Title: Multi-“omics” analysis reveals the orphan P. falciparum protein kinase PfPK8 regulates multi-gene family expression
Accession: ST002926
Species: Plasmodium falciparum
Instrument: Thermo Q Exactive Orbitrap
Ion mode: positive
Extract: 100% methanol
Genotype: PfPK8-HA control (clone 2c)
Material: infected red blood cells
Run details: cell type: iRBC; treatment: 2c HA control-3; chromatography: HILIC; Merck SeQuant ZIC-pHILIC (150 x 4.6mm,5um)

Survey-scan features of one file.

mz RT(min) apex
678.501 28.48 4.8e5
485.332 28.50 6.8e5
169.876 28.50 6.5e5
328.260 28.50 4.3e5
453.600 28.50 3.2e5
462.850 28.51 1.2e6
342.257 28.51 9.3e5
333.251 28.51 5.1e5
271.226 28.51 2.8e5
231.185 28.53 1.3e6
453.431 28.53 1.2e6
813.681 28.53 6.1e5
380.281 28.53 2.1e5
742.534 28.53 1.9e5
299.722 28.54 1.4e6
314.219 28.54 9.8e5
258.181 28.54 6.8e5
334.762 28.54 6.6e5
227.151 28.54 6.5e5
476.327 28.54 4.4e5
200.074 28.54 2.4e5
350.253 28.54 2.3e5
300.224 28.54 2.2e5
194.118 28.54 2.0e5
383.297 28.56 5.6e5
484.350 28.56 5.5e5
173.173 28.56 4.9e5
170.127 28.56 1.7e5
410.326 28.57 9.0e5
473.334 28.57 7.2e5
566.930 28.57 6.8e5
324.228 28.57 2.9e5
97.684 28.59 4.1e5
228.232 28.61 5.5e5
227.199 28.61 5.1e5
349.766 28.61 2.6e5
340.191 28.62 8.8e5
693.490 28.62 4.9e5
498.366 28.62 2.8e5
314.242 28.62 2.2e5
334.762 28.64 7.6e5
340.096 28.64 5.7e5
680.014 28.64 2.3e5
355.246 28.64 2.0e5
340.716 28.65 1.1e6
679.607 28.65 8.6e5
342.760 28.65 3.7e5
314.248 28.65 1.5e5
453.259 28.67 1.0e6
233.915 28.67 7.2e5
235.913 28.67 5.9e5
100.112 28.67 3.7e5
85.189 28.67 3.4e5
679.358 28.68 4.6e5
770.564 28.68 3.7e5
356.257 28.70 5.8e5
302.566 28.71 5.4e5
102.091 28.71 1.4e5
180.102 28.75 1.5e5
1032.820 28.75 1.5e5
452.360 28.76 4.3e5
735.573 28.78 3.7e5
249.136 28.78 2.3e5
679.388 28.79 8.3e5
143.118 28.79 5.8e5
464.334 28.79 3.8e5
340.692 28.79 1.9e5
788.613 28.81 7.4e5
277.731 28.81 4.0e5
791.633 28.81 3.1e5
227.128 28.82 3.3e5
341.306 28.82 2.6e5
1030.803 28.82 2.4e5
768.552 28.84 5.4e5
816.703 28.84 5.4e5
178.123 28.84 3.0e5
114.091 28.84 2.9e5
787.668 28.84 2.9e5
340.422 28.85 2.5e5
435.331 28.85 2.5e5
340.338 28.85 2.4e5
347.751 28.85 2.4e5
338.243 28.85 2.2e5
277.200 28.85 1.9e5
606.555 28.85 1.4e5
814.687 28.87 3.0e5
740.520 28.87 2.5e5
1004.788 28.87 2.2e5
112.050 28.87 1.4e5
227.139 28.87 1.4e5
815.699 28.88 1.1e6
133.072 28.88 4.0e5
784.524 28.88 3.9e5
640.587 28.88 3.9e5
453.396 28.88 3.3e5
761.587 28.88 2.7e5
612.555 28.88 2.5e5
614.570 28.88 2.4e5
133.086 28.88 1.6e5
214.144 28.88 1.6e5
245.201 28.88 1.5e5
226.180 28.88 1.4e5
790.630 28.90 5.4e5
764.606 28.90 1.6e5
733.555 28.92 1.5e5
817.707 28.92 1.4e5
229.144 28.93 2.6e5
150.091 28.93 2.2e5
166.050 28.93 2.0e5
1032.816 28.93 2.0e5
586.541 28.93 1.9e5
642.602 28.93 1.8e5
152.071 28.93 1.6e5
641.590 28.93 1.5e5
257.150 28.93 1.4e5
136.076 28.93 1.4e5
145.142 28.93 1.3e5
638.571 28.93 1.3e5
163.075 28.93 1.2e5
194.118 28.93 1.2e5
218.154 28.95 3.8e5
146.081 28.98 1.6e5
130.966 29.03 6.9e5
165.066 29.03 5.2e5
132.965 29.03 3.5e5
175.123 29.03 1.4e5
231.124 29.05 1.2e6
195.122 29.05 2.0e5
213.127 29.05 1.4e5
209.069 29.05 1.2e5
413.289 29.05 1.2e5
258.134 29.06 1.4e5
122.060 29.11 4.9e5
215.129 29.18 1.2e6
235.119 29.26 2.1e5
121.072 29.29 1.4e5
225.196 29.44 1.6e5
250.051 29.72 1.9e5
340.225 30.03 1.6e5
340.216 30.21 2.6e5
340.314 30.21 1.7e5
153.028 30.34 1.4e5
340.216 30.58 2.1e5
340.225 30.70 1.9e5
340.304 30.88 2.7e5
453.411 30.88 1.4e5
340.203 30.96 1.2e5
340.717 31.15 1.5e5
130.966 31.18 3.4e5
132.965 31.18 1.7e5
340.216 31.26 3.5e5
340.315 31.33 1.9e5
340.215 31.51 4.0e5
453.276 31.51 1.7e5
340.205 31.61 1.5e5
